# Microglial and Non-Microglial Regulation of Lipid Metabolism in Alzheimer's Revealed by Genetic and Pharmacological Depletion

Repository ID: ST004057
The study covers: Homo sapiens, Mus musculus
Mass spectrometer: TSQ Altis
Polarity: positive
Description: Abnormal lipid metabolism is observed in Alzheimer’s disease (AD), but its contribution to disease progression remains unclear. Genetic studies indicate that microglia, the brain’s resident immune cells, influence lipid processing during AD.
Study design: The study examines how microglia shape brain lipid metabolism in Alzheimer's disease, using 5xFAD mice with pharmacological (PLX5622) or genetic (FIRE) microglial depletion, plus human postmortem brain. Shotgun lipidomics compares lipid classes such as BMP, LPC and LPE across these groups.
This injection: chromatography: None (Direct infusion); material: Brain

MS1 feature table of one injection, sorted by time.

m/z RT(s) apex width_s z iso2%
925.8 388 3.8e5 4 - -
870.6 389 6.5e5 3 - -
667.8 391 5.1e5 6 - -
713.5 392 1.0e6 4 - -
619.0 394 5.2e5 5 - -
837.7 395 6.5e5 7 - -
874.7 396 5.0e5 4 - -
710.4 397 4.1e5 18 - -
877.4 399 9.7e5 3 - -
650.4 400 5.5e5 7 - -
863.5 400 4.0e5 9 - -
705.4 402 6.1e5 17 - -
687.8 403 3.8e5 12 - -
913.6 404 4.8e5 10 - -
638.5 404 3.5e5 7 - -
824.4 405 7.8e5 10 - -
753.5 407 1.1e6 5 - -
671.7 411 4.5e5 4 - -
746.8 411 3.7e5 8 - -
628.3 413 6.4e5 3 - -
